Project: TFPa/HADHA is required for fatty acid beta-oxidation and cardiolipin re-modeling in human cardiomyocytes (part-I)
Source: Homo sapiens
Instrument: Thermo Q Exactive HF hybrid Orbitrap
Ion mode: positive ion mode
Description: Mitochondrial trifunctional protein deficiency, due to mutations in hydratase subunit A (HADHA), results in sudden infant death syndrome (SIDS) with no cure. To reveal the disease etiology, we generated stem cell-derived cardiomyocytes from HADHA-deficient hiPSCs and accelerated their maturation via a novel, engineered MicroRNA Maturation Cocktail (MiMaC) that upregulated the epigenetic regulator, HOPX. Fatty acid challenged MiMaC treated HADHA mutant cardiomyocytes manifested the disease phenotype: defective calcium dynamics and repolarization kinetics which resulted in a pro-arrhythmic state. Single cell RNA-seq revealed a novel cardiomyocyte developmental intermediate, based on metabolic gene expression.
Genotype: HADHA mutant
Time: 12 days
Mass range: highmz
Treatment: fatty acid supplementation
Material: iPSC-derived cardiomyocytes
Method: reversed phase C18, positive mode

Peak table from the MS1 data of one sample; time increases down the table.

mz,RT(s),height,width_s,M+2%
1413.2105,283,4.8e5,3,-
1444.0794,283,2.1e5,2,-
1412.3307,283,1.6e5,2,-
1552.5659,283,4.7e4,2,-
1413.1650,283,4.1e5,3,-
1542.0601,283,4.0e5,3,-
1587.0392,283,3.5e5,3,36
1428.0410,283,1.6e5,3,53
1826.1463,283,1.1e5,3,51
1586.0453,283,9.9e4,2,-
1452.0854,283,8.7e4,5,-
1581.0244,284,8.1e4,3,-
1584.0398,284,7.6e4,2,-
1626.5554,284,5.1e4,2,-
1635.0867,285,1.3e5,2,-
1646.0415,285,1.2e5,3,-
1794.0807,285,1.2e5,3,-
1771.0902,285,1.1e5,3,-
1696.5599,285,6.8e4,2,-
1668.0266,285,6.2e4,3,-
1671.0667,285,4.3e5,2,-
1626.0859,285,3.3e5,3,-
1718.0540,285,3.1e5,3,-
1205.7485,285,3.1e5,3,29
1559.0481,285,2.4e5,3,-
1694.0522,285,1.8e5,3,-
1551.0451,285,1.7e5,2,-
1597.0469,285,1.7e5,2,-
1717.0434,285,1.6e5,3,-
1603.0670,285,1.6e5,5,-
1549.0614,285,1.5e5,4,-
1281.7807,285,1.3e5,3,38
1584.1491,285,1.1e5,4,-
1740.0362,285,1.1e5,3,-
1661.0941,285,1.1e5,3,-
1692.1227,285,1.0e5,2,-
1822.1173,285,1.0e5,3,-
1526.0256,285,9.4e4,2,-
1694.5458,285,8.7e4,3,-
1706.0527,285,8.7e4,2,-
1683.0641,285,8.4e4,2,-
1707.5579,285,7.1e4,2,-
1633.0632,285,6.5e4,2,-
1528.1193,285,6.3e4,5,-
1255.7678,285,5.0e4,2,-
1394.0212,285,4.5e4,3,-
1599.0598,286,2.2e5,2,-
1721.0762,286,2.0e5,3,-
1260.8031,286,1.3e5,3,-
1608.1558,286,1.2e5,2,-
1665.1667,286,1.0e5,2,-
1585.0545,286,8.8e4,2,-
1531.0981,286,8.4e4,2,-
1743.0381,286,6.3e4,2,-
1607.0337,286,5.8e4,2,-
1720.5676,286,5.8e4,2,-
1561.1559,286,4.7e4,4,-
1568.0787,286,3.5e5,2,-
1454.0555,286,2.2e5,3,39
1768.0579,286,2.1e5,1,75
1690.1754,286,1.5e5,2,-
1790.0461,286,8.4e4,2,-
1757.0674,286,6.5e4,2,-
1486.0753,286,3.8e5,4,-
1524.1365,286,2.8e5,2,-
1465.2695,286,2.4e5,3,-
1663.0690,286,2.2e5,2,-
1465.3159,286,2.1e5,3,-
1523.1145,286,2.0e5,2,-
1818.0826,286,1.8e5,2,-
1609.0585,286,1.7e5,4,-
1741.1285,286,1.4e5,3,-
1420.0408,286,1.3e5,3,-
1503.1178,286,1.1e5,3,-
1657.0580,286,7.6e4,5,100
1719.1390,287,3.5e5,3,-
1666.1804,287,3.2e5,4,52
1464.3764,287,8.8e4,2,-
1813.0699,287,6.3e4,2,-
1419.0371,287,5.9e4,2,-
1745.1640,288,2.6e5,2,-
1767.1464,289,4.5e5,3,71
1742.1340,289,1.3e5,3,-
1533.1219,290,4.8e5,3,-
1635.0822,291,3.2e5,3,72
1972.8735,291,3.2e5,3,-
1410.1710,291,4.6e5,2,-
1575.6122,291,4.5e5,2,-
1566.5768,291,4.0e5,2,-
1261.8082,291,3.9e5,4,-
1472.0697,291,3.8e5,4,-
1550.6084,291,3.4e5,4,-
1641.0709,291,2.8e5,2,-
1446.0554,292,4.7e5,2,-
1525.6020,292,4.0e5,2,-
1560.1454,292,1.9e5,5,-
1552.1159,292,1.7e5,3,-
1259.7930,292,3.3e5,4,-
1455.0551,293,4.4e5,2,-
1612.1145,293,4.1e5,3,-
